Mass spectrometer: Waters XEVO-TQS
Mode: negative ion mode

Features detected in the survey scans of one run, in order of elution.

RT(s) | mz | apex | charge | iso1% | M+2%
263 | 168.395 | 1.6e6 | - | - | -
263 | 257.471 | 1.5e6 | - | - | -
263 | 233.521 | 1.5e6 | - | - | -
263 | 159.622 | 1.3e6 | - | - | -
265 | 226.413 | 1.6e6 | - | - | -
265 | 180.563 | 1.3e6 | - | - | -
267 | 189.400 | 1.8e6 | - | - | -
267 | 138.745 | 1.4e6 | - | - | -
267 | 253.372 | 1.3e6 | - | - | -
269 | 221.355 | 1.9e6 | - | - | -
269 | 225.389 | 1.4e6 | - | - | -
271 | 203.104 | 2.5e6 | - | - | -
271 | 223.404 | 2.4e6 | - | - | -
271 | 224.813 | 1.4e6 | - | - | -
273 | 328.803 | 2.6e6 | - | - | -
275 | 178.770 | 3.2e6 | - | - | -
275 | 225.773 | 2.5e6 | - | - | -
275 | 325.089 | 2.2e6 | - | - | -
275 | 326.754 | 2.1e6 | - | - | -
275 | 112.808 | 1.5e6 | - | - | -
275 | 278.986 | 1.5e6 | - | - | -
277 | 237.171 | 6.1e6 | - | - | -
277 | 58.370 | 4.7e6 | - | - | -
277 | 328.611 | 3.7e6 | - | - | -
277 | 334.950 | 3.6e6 | - | - | -
277 | 224.620 | 3.1e6 | - | - | -
277 | 62.213 | 2.9e6 | - | - | -
277 | 62.021 | 2.8e6 | - | - | -
277 | 225.581 | 2.8e6 | - | - | -
277 | 221.483 | 2.2e6 | - | - | -
277 | 328.739 | 2.2e6 | - | - | -
277 | 226.029 | 2.1e6 | - | - | -
277 | 225.517 | 2.0e6 | - | - | -
277 | 189.848 | 1.8e6 | - | - | -
279 | 235.186 | 1.3e7 | - | - | -
279 | 169.356 | 4.6e6 | - | - | -
279 | 58.306 | 3.7e6 | - | - | -
279 | 328.483 | 3.5e6 | - | - | -
279 | 334.822 | 2.9e6 | - | - | -
279 | 221.803 | 2.8e6 | - | - | -
279 | 330.980 | 2.8e6 | - | - | -
279 | 157.381 | 2.7e6 | - | - | -
279 | 169.484 | 2.5e6 | - | - | -
279 | 328.675 | 2.4e6 | - | - | -
279 | 61.509 | 2.2e6 | - | - | -
279 | 238.900 | 2.0e6 | - | - | -
279 | 328.355 | 2.0e6 | - | - | -
279 | 333.157 | 1.9e6 | - | - | -
279 | 322.528 | 1.8e6 | - | - | -
279 | 234.034 | 1.8e6 | - | - | -
279 | 160.070 | 1.8e6 | - | - | -
279 | 322.336 | 1.7e6 | - | - | -
279 | 233.778 | 1.7e6 | - | - | -
279 | 189.592 | 1.6e6 | - | - | -
279 | 155.331 | 1.5e6 | - | - | -
279 | 156.740 | 1.4e6 | - | - | -
281 | 236.979 | 9.5e6 | - | - | -
281 | 235.250 | 9.2e6 | - | - | -
281 | 58.434 | 8.5e6 | - | - | -
281 | 231.280 | 6.3e6 | - | - | -
281 | 237.235 | 4.9e6 | - | - | -
281 | 330.660 | 4.8e6 | - | - | -
281 | 330.404 | 4.5e6 | - | - | -
281 | 332.581 | 4.4e6 | - | - | -
281 | 330.468 | 3.7e6 | - | - | -
281 | 231.344 | 3.1e6 | - | - | -
281 | 183.124 | 2.8e6 | - | - | -
281 | 59.459 | 2.8e6 | - | - | -
281 | 137.336 | 2.7e6 | - | - | -
281 | 222.187 | 2.3e6 | - | - | -
281 | 231.408 | 2.0e6 | - | - | -
281 | 335.142 | 2.0e6 | - | - | -
281 | 330.148 | 1.8e6 | - | - | -
281 | 323.104 | 1.8e6 | - | - | -
281 | 334.182 | 1.7e6 | - | - | -
281 | 238.580 | 1.6e6 | - | - | -
281 | 58.242 | 1.4e6 | - | - | -
283 | 233.265 | 1.2e7 | - | - | -
283 | 133.301 | 1.0e7 | - | - | -
283 | 135.287 | 1.0e7 | - | - | -
283 | 59.395 | 6.9e6 | - | - | -
283 | 135.351 | 6.4e6 | - | - | -
283 | 233.329 | 6.2e6 | - | - | -
283 | 233.393 | 6.0e6 | - | - | -
283 | 330.788 | 5.3e6 | - | - | -
283 | 330.596 | 4.5e6 | - | - | -
283 | 330.340 | 4.4e6 | - | - | -
283 | 330.532 | 4.0e6 | - | - | -
283 | 334.502 | 3.9e6 | - | - | -
283 | 335.014 | 3.8e6 | - | - | -
283 | 334.630 | 3.4e6 | - | - | -
283 | 213.158 | 3.2e6 | - | - | -
283 | 331.044 | 3.1e6 | - | - | -
283 | 237.300 | 2.9e6 | - | - | -
283 | 225.709 | 2.8e6 | - | - | -
283 | 239.093 | 2.8e6 | - | - | -
283 | 253.372 | 2.7e6 | - | - | -
283 | 334.246 | 2.5e6 | - | - | -
283 | 213.286 | 2.1e6 | - | - | -
283 | 238.644 | 2.0e6 | - | - | -
